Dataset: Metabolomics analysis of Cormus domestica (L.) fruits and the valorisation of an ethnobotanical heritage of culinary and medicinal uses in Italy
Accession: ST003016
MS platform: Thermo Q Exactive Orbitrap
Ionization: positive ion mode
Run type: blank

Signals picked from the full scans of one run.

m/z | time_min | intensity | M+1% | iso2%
220.1540 | 7.23 | 6.1e5 | - | -
235.1689 | 7.25 | 7.5e5 | - | -
257.1509 | 7.25 | 4.1e5 | - | -
141.1272 | 7.27 | 3.5e5 | - | -
209.1506 | 7.28 | 1.3e6 | - | -
151.1479 | 7.28 | 5.4e5 | - | -
169.1585 | 7.28 | 4.0e5 | - | -
166.1197 | 7.29 | 3.8e5 | - | -
210.1178 | 7.29 | 3.6e5 | - | -
144.1381 | 7.30 | 1.5e6 | - | -
152.0471 | 7.30 | 4.1e5 | - | -
187.1326 | 7.30 | 2.0e6 | 11 | -
200.2006 | 7.30 | 2.7e5 | - | -
186.1486 | 7.31 | 3.7e5 | - | -
200.1642 | 7.34 | 3.3e5 | - | -
230.1748 | 7.34 | 3.1e5 | - | -
207.1353 | 7.36 | 2.9e5 | - | -
214.2162 | 7.36 | 6.4e5 | - | -
255.1564 | 7.37 | 7.5e5 | - | -
307.1512 | 7.39 | 4.4e5 | - | -
192.1743 | 7.42 | 4.0e5 | - | -
384.2951 | 7.42 | 2.9e5 | - | -
203.1275 | 7.43 | 1.3e6 | - | -
226.1127 | 7.43 | 3.3e5 | - | -
389.2504 | 7.43 | 1.6e6 | 18 | -
229.1196 | 7.43 | 4.1e5 | - | -
281.2665 | 7.43 | 3.4e5 | - | -
236.2217 | 7.44 | 2.1e6 | - | -
173.1534 | 7.44 | 4.9e5 | - | -
367.2687 | 7.44 | 4.0e5 | - | -
275.1163 | 7.44 | 3.7e5 | - | -
192.1380 | 7.44 | 1.5e6 | - | -
115.1116 | 7.44 | 9.4e5 | - | -
214.1198 | 7.44 | 4.3e5 | - | -
208.1904 | 7.44 | 3.8e5 | - | -
323.1826 | 7.45 | 3.7e5 | - | -
179.1037 | 7.45 | 1.9e6 | - | -
157.1221 | 7.45 | 1.2e6 | - | -
139.1115 | 7.46 | 1.5e6 | - | -
261.1094 | 7.46 | 5.7e5 | - | -
229.1433 | 7.46 | 6.8e5 | - | -
246.1697 | 7.46 | 4.8e5 | - | -
221.1143 | 7.46 | 2.7e5 | - | -
245.1508 | 7.47 | 4.2e5 | - | -
205.1584 | 7.47 | 3.3e5 | - | -
295.1513 | 7.48 | 9.0e5 | - | -
293.1356 | 7.48 | 5.7e5 | - | -
255.1562 | 7.49 | 1.9e6 | 10 | -
281.1357 | 7.49 | 1.1e6 | - | -
216.1955 | 7.49 | 3.1e5 | - | -
238.1773 | 7.49 | 3.0e5 | - | -
259.1538 | 7.50 | 4.1e5 | - | -
269.1356 | 7.50 | 5.2e5 | - | -
199.1690 | 7.51 | 1.0e6 | - | -
221.1506 | 7.51 | 9.1e5 | - | -
319.0784 | 7.53 | 3.4e5 | - | -
327.2526 | 7.53 | 3.2e5 | - | -
139.0388 | 7.53 | 2.8e5 | - | -
241.1406 | 7.54 | 2.2e6 | 14 | -
191.1037 | 7.55 | 3.0e5 | - | -
199.1300 | 7.56 | 1.7e6 | - | -
263.1615 | 7.56 | 1.1e6 | - | -
373.2190 | 7.56 | 3.7e5 | - | -
241.1769 | 7.57 | 7.6e5 | - | -
268.1540 | 7.57 | 6.3e5 | - | -
211.1300 | 7.57 | 5.0e5 | - | -
261.0522 | 7.57 | 2.8e5 | - | -
163.0387 | 7.57 | 1.1e6 | - | -
181.0493 | 7.57 | 1.0e6 | - | -
153.0542 | 7.57 | 3.3e5 | - | -
263.0676 | 7.58 | 4.1e5 | - | -
265.1407 | 7.59 | 1.2e6 | - | -
225.1484 | 7.59 | 4.8e5 | - | -
200.2369 | 7.59 | 2.8e5 | - | -
173.1646 | 7.60 | 1.3e6 | - | -
172.1693 | 7.62 | 1.4e6 | - | -
197.1142 | 7.62 | 4.3e5 | - | -
289.1771 | 7.62 | 4.3e5 | - | -
395.1672 | 7.63 | 2.5e6 | 23 | -
390.2118 | 7.63 | 3.3e5 | - | -
149.0181 | 7.63 | 2.9e5 | - | -
245.1745 | 7.65 | 2.9e5 | - | -
130.9650 | 7.65 | 6.0e5 | - | -
275.1614 | 7.65 | 5.4e5 | - | -
309.1306 | 7.66 | 3.0e5 | - | -
257.1719 | 7.68 | 3.7e5 | - | -
223.1686 | 7.69 | 2.8e5 | - | -
141.9584 | 7.70 | 1.4e6 | - | -
151.1479 | 7.70 | 2.9e5 | - | -
313.1619 | 7.71 | 5.6e5 | - | -
203.2116 | 7.71 | 2.8e5 | - | -
331.1511 | 7.72 | 3.5e5 | - | -
192.9756 | 7.72 | 2.9e5 | - | -
233.1509 | 7.73 | 1.5e6 | 13 | -
263.1615 | 7.73 | 8.5e5 | - | -
193.1585 | 7.73 | 6.4e5 | - | -
267.1564 | 7.74 | 6.1e5 | - | -
186.2214 | 7.75 | 1.1e6 | - | -
247.1301 | 7.76 | 6.1e5 | - | -
225.1479 | 7.76 | 4.4e5 | - | -
315.1564 | 7.76 | 3.9e5 | - | -
241.1406 | 7.77 | 1.9e6 | 13 | 14
219.1350 | 7.77 | 3.5e5 | - | -
223.1690 | 7.78 | 2.1e6 | 13 | -
237.1845 | 7.78 | 5.4e5 | - | -
177.1635 | 7.78 | 5.1e5 | - | -
195.1741 | 7.78 | 4.2e5 | - | -
205.1584 | 7.78 | 6.3e5 | - | -
193.1192 | 7.78 | 4.2e5 | - | -
221.1142 | 7.79 | 3.5e5 | - | -
245.1509 | 7.80 | 8.7e5 | - | -
182.0233 | 7.80 | 6.4e5 | - | -
539.2093 | 7.80 | 6.1e5 | - | -
255.1952 | 7.80 | 4.9e5 | - | -
277.1771 | 7.81 | 1.0e6 | - | -
247.1666 | 7.82 | 4.3e5 | - | -
197.1646 | 7.83 | 6.1e5 | - | -
149.0182 | 7.83 | 3.0e5 | - | -
277.1408 | 7.84 | 1.6e6 | 17 | -
255.1587 | 7.84 | 1.4e6 | 17 | -
272.1853 | 7.84 | 5.3e5 | - | -
301.1042 | 7.84 | 3.1e5 | - | -
278.0277 | 7.84 | 2.4e6 | 12 | 8
268.1540 | 7.84 | 3.5e5 | - | -
256.0457 | 7.85 | 1.8e6 | 10 | -
172.1693 | 7.85 | 6.3e5 | - | -
273.1094 | 7.85 | 5.3e5 | - | -
291.1564 | 7.85 | 4.0e5 | - | -
329.0781 | 7.85 | 3.9e5 | - | -
307.0961 | 7.85 | 3.2e5 | - | -
279.1927 | 7.85 | 3.0e5 | - | -
172.2057 | 7.86 | 6.9e5 | - | -
183.1378 | 7.87 | 5.6e5 | - | -
130.9650 | 7.87 | 5.1e5 | - | -
231.1587 | 7.87 | 3.9e5 | - | -
307.1514 | 7.87 | 2.9e5 | - | -
289.1771 | 7.90 | 5.5e5 | - | -
266.1724 | 7.91 | 2.5e6 | 14 | -
226.1798 | 7.91 | 1.7e6 | 14 | -
298.1260 | 7.91 | 3.7e5 | - | -
153.0544 | 7.91 | 3.1e5 | - | -
187.1802 | 7.92 | 9.7e5 | - | -
209.1620 | 7.92 | 3.2e5 | - | -
249.1847 | 7.94 | 1.4e6 | 20 | -
271.1666 | 7.94 | 8.3e5 | - | -
281.1357 | 7.94 | 3.5e5 | - | -
240.0508 | 7.95 | 1.7e6 | - | -
183.9883 | 7.95 | 5.5e5 | - | -
299.2120 | 7.95 | 3.0e5 | - | -
149.0177 | 7.95 | 2.7e5 | - | -
229.1796 | 7.96 | 6.1e5 | - | -
269.1721 | 7.96 | 5.2e5 | - | -
105.9628 | 7.96 | 4.3e5 | - | -
243.1953 | 7.96 | 4.0e5 | - | -
187.1091 | 7.97 | 6.5e5 | - | -
190.9791 | 7.97 | 5.4e5 | - | -
268.1882 | 7.97 | 3.0e5 | - | -
165.1272 | 7.98 | 1.8e6 | - | -
74.0599 | 7.98 | 1.2e6 | - | -
266.1515 | 7.98 | 1.2e6 | - | -
247.1302 | 7.98 | 8.5e5 | - | -
338.1664 | 7.98 | 7.1e5 | - | -
298.1777 | 7.98 | 5.9e5 | - | -
315.1776 | 7.98 | 4.5e5 | - | -
273.1458 | 7.98 | 3.4e5 | - | -
305.1720 | 7.98 | 3.2e5 | - | -
273.2532 | 7.98 | 2.8e5 | - | -
139.0388 | 7.98 | 2.8e5 | - | -
149.0180 | 7.98 | 2.9e5 | - | -
352.1821 | 7.99 | 3.7e5 | - | -
207.1352 | 7.99 | 3.1e5 | - | -
448.2958 | 7.99 | 2.8e5 | - | -
249.1458 | 7.99 | 7.5e5 | - | -
211.1692 | 7.99 | 5.6e5 | - | -
442.3370 | 8.00 | 3.7e5 | - | -
425.3106 | 8.00 | 3.3e5 | - | -
211.1304 | 8.00 | 2.9e5 | - | -
228.2319 | 8.00 | 1.7e6 | 14 | -
447.2924 | 8.00 | 1.1e6 | - | -
233.1510 | 8.01 | 3.8e5 | - | -
289.1772 | 8.01 | 3.3e5 | - | -
225.1958 | 8.02 | 5.1e5 | - | -
295.1878 | 8.02 | 4.7e5 | - | -
149.0181 | 8.02 | 3.2e5 | - | -
271.1664 | 8.02 | 2.8e5 | - | -
264.0783 | 8.03 | 2.8e5 | - | -
198.1850 | 8.03 | 1.1e6 | - | -
220.1668 | 8.05 | 2.9e5 | - | -
223.1691 | 8.06 | 1.4e6 | 14 | -
177.1636 | 8.06 | 2.9e5 | - | -
141.9584 | 8.06 | 1.4e6 | - | -
210.1850 | 8.06 | 3.6e5 | - | -
225.1456 | 8.07 | 6.1e5 | - | -
149.0180 | 8.07 | 2.9e5 | - | -
207.1741 | 8.08 | 9.6e5 | - | -
225.1847 | 8.08 | 7.9e5 | - | -
234.1697 | 8.08 | 6.1e5 | - | -
247.1666 | 8.09 | 1.7e6 | 14 | -
221.1536 | 8.09 | 6.5e5 | - | -
261.1459 | 8.09 | 2.1e6 | 15 | -
